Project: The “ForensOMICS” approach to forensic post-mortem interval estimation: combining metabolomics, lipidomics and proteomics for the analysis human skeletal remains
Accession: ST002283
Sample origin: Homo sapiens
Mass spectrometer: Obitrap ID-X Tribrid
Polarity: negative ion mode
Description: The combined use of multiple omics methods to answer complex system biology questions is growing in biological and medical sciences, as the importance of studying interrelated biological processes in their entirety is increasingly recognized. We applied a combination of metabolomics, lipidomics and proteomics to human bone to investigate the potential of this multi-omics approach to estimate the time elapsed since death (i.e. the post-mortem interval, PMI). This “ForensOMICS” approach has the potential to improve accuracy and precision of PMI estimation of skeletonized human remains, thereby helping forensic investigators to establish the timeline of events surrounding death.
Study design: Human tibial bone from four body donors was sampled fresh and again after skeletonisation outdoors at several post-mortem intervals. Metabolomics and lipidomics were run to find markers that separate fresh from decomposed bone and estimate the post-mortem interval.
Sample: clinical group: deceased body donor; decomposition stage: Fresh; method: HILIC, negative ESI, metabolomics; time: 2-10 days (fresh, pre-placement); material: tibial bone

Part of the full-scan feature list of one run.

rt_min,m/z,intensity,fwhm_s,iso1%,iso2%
2.58,464.282,6.2e4,6,-,-
2.58,725.592,6.1e4,4,-,-
2.58,547.339,5.9e4,5,-,-
2.58,821.538,4.8e4,5,52,-
2.58,780.530,4.5e4,17,-,-
2.58,406.344,4.2e4,6,-,-
2.59,551.393,8.8e4,17,53,-
2.59,562.357,8.5e4,6,44,-
2.59,530.370,7.5e4,46,-,-
2.59,903.578,4.2e4,11,-,-
2.60,677.461,8.5e4,8,44,-
2.60,611.414,6.7e4,9,-,-
2.60,831.636,6.5e4,5,-,-
2.60,381.335,5.3e4,7,-,-
2.60,368.279,5.0e4,4,-,-
2.60,571.109,4.9e4,4,-,-
2.61,726.482,2.1e5,14,-,-
2.61,627.445,1.6e5,6,-,-
2.61,588.373,8.5e4,8,38,-
2.61,594.336,7.6e4,7,-,-
2.61,578.380,7.2e4,7,45,-
2.61,550.349,5.7e4,7,-,-
2.61,1007.699,5.7e4,8,-,-
2.61,696.432,3.9e4,16,-,-
2.62,593.365,2.1e5,7,36,-
2.62,710.428,7.3e4,7,51,-
2.62,362.245,5.9e4,5,-,-
2.62,643.440,5.4e4,4,-,-
2.62,389.264,4.2e4,5,-,-
2.62,839.458,4.0e4,35,82,-
2.62,355.284,3.9e4,7,-,-
2.63,561.354,8.3e4,7,-,-
2.63,837.569,8.0e4,15,-,-
2.63,353.182,7.2e4,5,-,-
2.63,981.684,5.7e4,11,70,-
2.63,857.651,5.1e4,7,54,-
2.63,552.461,4.8e4,5,-,-
2.63,729.340,4.2e4,6,-,-
2.64,661.352,6.9e4,7,-,-
2.64,628.449,6.2e4,6,-,-
2.64,419.351,4.9e4,6,-,-
2.64,416.300,4.5e4,5,-,-
2.65,386.289,9.7e4,5,-,-
2.65,805.544,7.8e4,10,-,-
2.65,485.067,4.1e4,5,-,-
2.65,648.393,3.9e4,6,-,-
2.66,471.331,1.6e5,5,30,-
2.66,733.487,7.7e4,7,56,-
2.66,823.463,7.0e4,11,-,-
2.66,462.297,6.9e4,7,-,-
2.67,831.559,8.9e4,24,-,-
2.67,905.656,4.1e4,5,-,-
2.68,783.559,1.4e5,7,-,-
2.68,620.352,8.9e4,5,33,-
2.68,626.432,6.6e4,6,-,-
2.68,395.314,4.8e4,5,-,-
2.68,367.156,4.7e4,3,-,-
2.68,761.519,4.3e4,20,-,-
2.68,821.448,4.2e4,12,-,-
2.71,625.429,1.4e5,8,-,-
2.71,539.393,8.9e4,9,-,-
2.71,983.699,4.3e4,13,-,-
2.73,813.569,9.4e4,8,-,-
2.73,571.345,7.4e4,15,-,-
2.73,730.328,4.6e4,10,-,-
2.73,773.375,4.3e4,17,-,-
2.73,374.326,4.0e4,7,-,-
2.74,412.121,4.1e4,8,-,-
2.75,799.583,4.7e4,5,-,-
2.76,871.594,5.8e4,10,-,-
2.78,521.081,8.8e4,4,41,-
2.78,473.304,7.7e4,5,-,-
2.78,403.321,5.7e4,4,-,-
2.78,374.289,5.0e4,4,-,-
2.78,815.566,4.6e4,8,-,-
2.78,773.449,4.6e4,6,-,-
2.78,814.573,4.4e4,9,-,-
2.78,799.464,4.2e4,5,-,-
2.79,599.377,9.3e4,10,-,-
2.79,840.588,8.1e4,32,-,-
2.79,402.284,7.7e4,5,-,-
2.79,383.315,7.2e4,6,-,-
2.79,698.317,6.1e4,6,-,-
2.79,439.352,6.0e4,13,-,-
2.79,392.255,5.9e4,4,-,-
2.79,820.561,5.4e4,32,-,-
2.79,766.304,5.4e4,6,-,-
2.79,778.278,5.0e4,5,-,-
2.79,588.336,4.6e4,12,-,-
2.79,806.546,4.3e4,29,-,-
2.79,834.291,4.0e4,5,-,-
2.79,993.588,4.0e4,3,-,-
2.80,772.321,1.9e5,6,31,-
2.80,475.341,1.4e5,5,27,-
2.80,649.442,1.1e5,6,56,-
2.80,840.308,9.8e4,5,-,-
2.80,880.618,8.5e4,15,86,-
2.80,1091.720,8.1e4,3,-,-
2.80,620.323,7.4e4,6,-,-
2.80,763.572,6.6e4,14,-,-
2.80,383.290,6.5e4,5,-,-
2.80,699.500,6.0e4,10,-,-
2.80,705.455,5.2e4,23,-,-
2.80,749.518,5.2e4,16,-,-
2.80,865.562,5.1e4,8,-,-
2.80,565.445,5.0e4,7,-,-
2.80,710.291,4.9e4,4,-,-
2.80,512.175,4.7e4,15,-,-
2.80,653.426,4.4e4,5,-,-
2.80,951.674,4.2e4,4,-,-
2.81,807.559,2.1e5,12,64,-
2.81,821.612,1.9e5,7,55,-
2.81,553.408,1.2e5,7,45,-
2.81,877.600,1.0e5,9,-,-
2.81,708.473,9.9e4,37,-,-
2.81,843.580,8.3e4,10,62,108
2.81,374.130,8.2e4,4,-,-
2.81,440.283,7.8e4,8,-,-
2.81,688.310,7.5e4,5,-,-
2.81,757.467,7.4e4,12,-,-
2.81,893.593,7.4e4,9,43,-
2.81,558.330,7.2e4,6,-,-
2.81,422.111,6.3e4,13,-,-
2.81,961.658,5.2e4,12,-,-
2.81,832.562,5.2e4,16,-,-
2.81,656.439,5.1e4,15,-,-
2.81,1003.667,5.0e4,12,-,-
2.81,600.408,4.2e4,5,-,-
2.81,732.441,4.2e4,6,-,-
2.81,770.547,4.1e4,7,-,-
2.82,511.471,1.3e5,4,-,-
2.82,587.505,1.2e5,5,-,-
2.82,494.358,1.0e5,11,-,-
2.82,863.584,8.8e4,52,77,-
2.82,453.356,8.2e4,6,-,-
2.82,873.605,7.3e4,13,-,-
2.82,692.480,7.2e4,12,-,-
2.82,469.351,7.2e4,7,-,-
2.82,655.439,5.8e4,11,-,-
2.82,469.127,5.2e4,14,-,-
2.82,766.475,5.0e4,12,-,-
2.82,441.279,4.7e4,4,-,-
2.83,403.286,2.1e5,9,25,-
2.83,481.329,2.1e5,10,-,-
2.83,420.321,1.2e5,10,-,-
2.83,741.475,1.0e5,8,-,-
2.83,353.162,1.0e5,5,-,-
2.83,751.533,8.1e4,11,48,-
2.83,891.577,7.8e4,10,-,-
2.83,819.558,7.5e4,37,-,-
2.83,591.364,6.4e4,7,-,-
2.83,692.537,6.0e4,10,-,-
2.83,1023.728,6.0e4,17,-,-
2.83,411.268,5.7e4,11,-,-
2.83,529.335,5.4e4,5,-,-
2.83,773.485,5.2e4,18,-,-
2.83,947.564,5.0e4,5,-,-
2.83,463.325,4.8e4,12,-,-
2.83,556.383,4.7e4,5,-,-
2.83,661.401,4.5e4,5,-,-
2.83,911.602,4.5e4,9,-,-
2.83,791.491,4.1e4,5,-,-
2.83,872.595,3.9e4,9,-,-
2.84,544.311,2.4e5,9,37,-
2.84,693.492,2.2e5,9,-,-
2.84,594.375,2.1e5,7,36,-
2.84,795.559,2.1e5,9,46,-
2.84,405.266,2.0e5,7,32,-
2.84,657.454,1.9e5,9,42,-
2.84,544.383,1.8e5,6,31,-
2.84,537.487,1.5e5,3,-,-
2.84,849.568,1.4e5,8,62,-
2.84,729.504,1.4e5,10,-,-
2.84,613.393,1.4e5,6,27,-
2.84,511.174,1.3e5,12,-,-
2.84,697.447,1.2e5,12,-,-
2.84,405.302,1.2e5,13,-,-
2.84,513.377,1.1e5,15,-,-
2.84,564.263,1.1e5,5,-,-
2.84,889.600,1.1e5,7,-,-
2.84,1051.686,1.1e5,10,-,-
2.84,743.491,1.1e5,10,-,-
2.84,869.594,1.1e5,10,-,-
2.84,499.362,1.1e5,4,-,-
2.84,561.375,1.0e5,9,-,-
2.84,381.335,1.0e5,7,-,-
2.84,780.566,1.0e5,9,-,-
2.84,870.597,9.8e4,8,-,-
2.84,629.422,9.2e4,7,-,-
2.84,600.374,9.0e4,23,-,-
2.84,779.527,9.0e4,7,-,-
2.84,1033.677,8.8e4,12,81,-
2.84,470.357,8.6e4,5,-,-
2.84,895.570,7.7e4,8,75,-
2.84,570.337,7.7e4,10,-,-
2.84,410.334,7.6e4,5,-,-
2.84,878.602,7.6e4,8,-,-
2.84,536.197,7.3e4,17,-,-
2.84,769.544,7.0e4,10,-,-
2.84,805.621,7.0e4,12,-,-
